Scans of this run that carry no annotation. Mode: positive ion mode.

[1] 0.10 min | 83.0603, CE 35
Ion m/z      Int.
42.0337      100

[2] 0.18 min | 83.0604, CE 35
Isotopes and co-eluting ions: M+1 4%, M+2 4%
Ion m/z      Int.
42.0337      100

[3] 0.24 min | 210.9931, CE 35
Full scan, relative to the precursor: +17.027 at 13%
Ion m/z      Int.
43.0177      100
95.0853      51
67.0541      42
81.0698      42
55.0541      36
57.0697      33
50.0481      33
109.1010     31
96.0681      29
193.1700     29

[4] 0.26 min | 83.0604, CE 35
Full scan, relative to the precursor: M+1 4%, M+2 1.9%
Ion m/z      Int.
42.0337      100

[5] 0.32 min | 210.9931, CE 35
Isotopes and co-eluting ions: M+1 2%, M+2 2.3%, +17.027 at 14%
Ion m/z      Int.
43.0177      100
81.0697      55
95.0853      45
69.0698      40
164.9771     38
67.0540      31
83.0854      28
83.9928      28
83.0490      28
193.0662     27

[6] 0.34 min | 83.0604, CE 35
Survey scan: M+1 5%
Ion m/z      Int.
42.0337      100

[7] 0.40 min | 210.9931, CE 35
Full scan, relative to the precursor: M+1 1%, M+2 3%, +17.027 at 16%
Ion m/z      Int.
43.0177      100
67.0540      42
95.0853      39
151.1006     35
144.0482     33
79.0539      31
81.0695      30
91.0918      30
53.0264      29
53.0352      29

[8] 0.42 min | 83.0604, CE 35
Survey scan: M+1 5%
Ion m/z      Int.
42.0337      100

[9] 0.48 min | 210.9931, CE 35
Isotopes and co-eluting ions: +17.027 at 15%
Ion m/z      Int.
43.0177      100
107.0854     49
81.0696      49
67.0540      46
55.0541      43
109.1010     40
71.9809      38
44.9086      36
135.1493     35
69.0697      34

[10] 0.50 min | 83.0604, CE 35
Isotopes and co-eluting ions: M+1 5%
Ion m/z      Int.
42.0337      100

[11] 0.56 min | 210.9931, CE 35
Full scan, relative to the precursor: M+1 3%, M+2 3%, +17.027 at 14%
Ion m/z      Int.
43.0177      100
81.0698      98
95.0852      97
55.0541      68
183.1910     61
69.0696      46
81.0446      45
107.0854     44
109.1009     44
83.9781      43

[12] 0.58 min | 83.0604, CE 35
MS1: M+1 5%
Ion m/z      Int.
42.0337      100

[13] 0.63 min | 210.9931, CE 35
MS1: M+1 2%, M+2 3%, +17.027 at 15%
Ion m/z      Int.
43.0177      100
55.0541      62
95.0853      56
81.0698      44
123.0798     34
67.0540      32
69.0698      31
109.0763     31
163.9289     28

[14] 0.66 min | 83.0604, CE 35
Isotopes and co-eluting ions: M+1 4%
Ion m/z      Int.
42.0337      100

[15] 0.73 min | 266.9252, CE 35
Ion m/z      Int.
98.9839      100
62.9289      98
220.8927     85
57.0698      74
123.0803     53
87.0439      46
91.0539      41
221.0882     41
67.0541      40
238.2822     36

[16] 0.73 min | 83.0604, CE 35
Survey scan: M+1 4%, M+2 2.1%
Ion m/z      Int.
42.0337      100

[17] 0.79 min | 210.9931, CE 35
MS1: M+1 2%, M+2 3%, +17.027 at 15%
Ion m/z      Int.
43.0177      100
55.0541      54
95.0852      53
67.0540      43
79.0540      40
81.0697      38
109.1009     34
47.9887      32
150.0796     30
81.0448      29

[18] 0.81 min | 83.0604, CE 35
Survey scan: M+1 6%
Ion m/z      Int.
42.0337      100

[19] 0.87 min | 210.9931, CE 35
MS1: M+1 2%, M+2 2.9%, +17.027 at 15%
Ion m/z      Int.
43.0177      100
67.0540      67
69.0697      65
81.0698      57
55.0542      57
164.9772     42
57.0696      38
176.2026     34

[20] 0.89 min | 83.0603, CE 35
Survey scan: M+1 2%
Ion m/z      Int.
42.0337      100

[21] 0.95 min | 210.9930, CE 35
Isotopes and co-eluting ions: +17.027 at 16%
Ion m/z      Int.
43.0178      100
59.0490      47
81.0697      45
95.0854      43
55.0542      38
81.0445      37
143.0577     36
105.0693     34
49.0275      32
49.0248      30

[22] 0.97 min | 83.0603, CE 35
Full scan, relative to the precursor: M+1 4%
Ion m/z      Int.
42.0337      100

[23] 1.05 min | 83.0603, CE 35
Ion m/z      Int.
42.0337      100

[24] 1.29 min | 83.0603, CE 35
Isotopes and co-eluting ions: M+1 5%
Ion m/z      Int.
42.0337      100

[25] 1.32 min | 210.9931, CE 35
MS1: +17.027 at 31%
Ion m/z      Int.
81.0446      100
95.0856      86
43.0177      85
69.0695      67
94.0311      62
198.7828     59
45.0334      59
111.0800     55
95.0600      53
41.9465      48

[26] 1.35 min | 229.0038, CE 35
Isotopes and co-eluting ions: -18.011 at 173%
Ion m/z      Int.
60.0442      100
145.9665     78
67.0540      75
43.0178      59
95.0854      54
109.1008     53
55.0541      53
81.0697      47
163.9770     40
127.9557     40

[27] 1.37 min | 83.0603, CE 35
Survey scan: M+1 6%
Ion m/z      Int.
42.0337      100
83.0601      2

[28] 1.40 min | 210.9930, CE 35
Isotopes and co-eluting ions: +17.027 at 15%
Ion m/z      Int.
43.0177      100
81.0445      58
193.1694     48
83.0853      46
57.0697      46
59.0489      46
95.0850      43
154.9243     43
201.0142     42
67.0540      41

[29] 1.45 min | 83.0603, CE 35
Ion m/z      Int.
42.0337      100

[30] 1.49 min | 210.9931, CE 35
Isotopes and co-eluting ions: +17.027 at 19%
Ion m/z      Int.
43.0177      100
81.0695      68
55.0541      62
57.0697      53
81.0445      50
67.0541      48
131.1441     36
87.9071      35
123.1167     35
146.0571     34

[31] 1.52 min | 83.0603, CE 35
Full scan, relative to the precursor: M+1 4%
Ion m/z      Int.
42.0337      100
83.0601      2

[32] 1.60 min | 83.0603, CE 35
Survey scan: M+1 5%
Ion m/z      Int.
42.0337      100

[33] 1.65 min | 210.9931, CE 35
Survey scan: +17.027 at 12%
Ion m/z      Int.
43.0177      100
95.0853      86
81.0697      74
69.0696      51
55.0541      50
109.1007     49
164.0131     43
86.9455      40
89.9004      40
123.0802     39

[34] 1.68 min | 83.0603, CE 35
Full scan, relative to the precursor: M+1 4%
Ion m/z      Int.
42.0337      100

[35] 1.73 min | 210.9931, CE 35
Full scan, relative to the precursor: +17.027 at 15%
Ion m/z      Int.
43.0177      100
95.0853      65
81.0696      64
55.0540      45
81.0446      40
67.0542      32
47.0046      31
57.0696      31
69.0535      30
55.0433      29

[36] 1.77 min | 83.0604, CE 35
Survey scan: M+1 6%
Ion m/z      Int.
42.0337      100

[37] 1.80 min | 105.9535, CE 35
Ion m/z      Int.
70.0649      100
88.0754      96
44.0494      65
45.0334      58
42.0337      45
65.0384      31

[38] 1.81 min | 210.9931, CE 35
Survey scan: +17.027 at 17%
Ion m/z      Int.
43.0177      100
81.0696      98
67.0541      62
55.0541      54
77.0938      43
81.0444      39
176.2119     38
135.8401     37
196.1219     36
95.0855      35

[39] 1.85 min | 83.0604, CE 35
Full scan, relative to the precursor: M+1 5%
Ion m/z      Int.
42.0337      100

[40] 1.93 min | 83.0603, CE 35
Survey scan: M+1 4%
Ion m/z      Int.
42.0337      100

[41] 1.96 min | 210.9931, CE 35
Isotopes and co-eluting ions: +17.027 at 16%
Ion m/z      Int.
43.0177      100
55.0541      51
67.0540      50
81.0697      47
95.0854      37
41.0384      36
69.0698      35
57.0696      32
76.8901      31
66.9292      30

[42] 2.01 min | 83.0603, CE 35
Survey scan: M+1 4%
Ion m/z      Int.
42.0337      100

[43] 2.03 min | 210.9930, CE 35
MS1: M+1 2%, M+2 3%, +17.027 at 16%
Ion m/z      Int.
67.0539      100
81.0697      89
95.0852      87
43.0177      82
55.0540      59
109.1010     54
105.0697     54
57.0697      49
193.1322     48
91.0541      46

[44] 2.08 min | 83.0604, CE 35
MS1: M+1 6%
Ion m/z      Int.
42.0337      100

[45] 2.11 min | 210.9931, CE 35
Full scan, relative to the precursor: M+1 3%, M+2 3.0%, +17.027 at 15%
Ion m/z      Int.
43.0177      100
55.0541      87
69.0696      71
81.0696      62
93.0697      54
95.0852      50
81.0446      48
67.0541      46
150.1050     46
77.8941      44

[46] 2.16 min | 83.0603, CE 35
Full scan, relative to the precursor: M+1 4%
Ion m/z      Int.
42.0337      100

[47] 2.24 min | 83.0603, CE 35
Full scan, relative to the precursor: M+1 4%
Ion m/z      Int.
42.0337      100

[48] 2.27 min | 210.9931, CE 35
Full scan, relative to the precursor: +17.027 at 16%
Ion m/z      Int.
95.0852      100
43.0178      76
81.0698      76
55.0541      72
70.0650      61
67.0540      58
64.9989      39
175.9213     37
43.9683      33

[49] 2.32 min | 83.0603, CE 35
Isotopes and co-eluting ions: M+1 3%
Ion m/z      Int.
42.0338      100

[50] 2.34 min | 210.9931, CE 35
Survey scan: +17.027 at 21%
Ion m/z      Int.
43.0177      100
67.0541      46
55.0541      44
81.0695      37
81.0444      32
123.0804     32
95.0853      31
70.0650      27
142.1443     26

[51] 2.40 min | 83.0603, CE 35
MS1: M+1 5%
Ion m/z      Int.
42.0337      100

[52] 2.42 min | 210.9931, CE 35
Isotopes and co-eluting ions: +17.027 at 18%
Ion m/z      Int.
43.0177      100
67.0540      70
95.0852      66
81.0697      59
193.1327     44
81.0444      40
97.0645      38
55.0540      37
128.9354     35
50.9402      33

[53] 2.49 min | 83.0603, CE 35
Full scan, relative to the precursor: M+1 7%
Ion m/z      Int.
42.0337      100

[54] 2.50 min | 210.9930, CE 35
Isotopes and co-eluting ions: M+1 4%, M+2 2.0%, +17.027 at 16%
Ion m/z      Int.
43.0177      100
81.0698      71
95.0854      62
109.1010     54
55.0540      54
134.0591     53
67.0540      53
104.0094     51
185.9511     51
108.0879     50

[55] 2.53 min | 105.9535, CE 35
Ion m/z      Int.
70.0649      100
88.0754      86
44.0493      57
42.0337      38
45.0333      37
65.0384      30

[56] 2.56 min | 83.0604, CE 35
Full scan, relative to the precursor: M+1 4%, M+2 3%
Ion m/z      Int.
42.0337      100

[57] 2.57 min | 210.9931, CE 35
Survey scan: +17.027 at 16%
Ion m/z      Int.
43.0177      100
81.0445      47
134.0599     47
55.0540      45
152.0708     45
95.0853      42
81.0695      41
151.1224     37
67.0540      37
110.0963     36

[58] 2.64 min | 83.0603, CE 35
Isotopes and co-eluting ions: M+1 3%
Ion m/z      Int.
42.0337      100

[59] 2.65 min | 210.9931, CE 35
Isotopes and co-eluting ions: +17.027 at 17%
Ion m/z      Int.
152.0704     100
134.0597     84
95.0855      59
43.0177      57
67.0539      57
41.0385      40
55.0540      38
201.7913     35
109.1007     35
93.0697      34

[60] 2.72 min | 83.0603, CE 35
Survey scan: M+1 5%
Ion m/z      Int.
42.0337      100

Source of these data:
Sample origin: Homo sapiens
Mass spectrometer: Thermo Orbitrap Fusion Lumos Tribrid
Study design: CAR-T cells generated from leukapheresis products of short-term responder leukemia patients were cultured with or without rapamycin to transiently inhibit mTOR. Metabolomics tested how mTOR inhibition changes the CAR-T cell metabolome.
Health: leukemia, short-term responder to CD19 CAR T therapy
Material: CAR-T cells
Method: HILIC positive mode
Treatment: untreated control
Dataset: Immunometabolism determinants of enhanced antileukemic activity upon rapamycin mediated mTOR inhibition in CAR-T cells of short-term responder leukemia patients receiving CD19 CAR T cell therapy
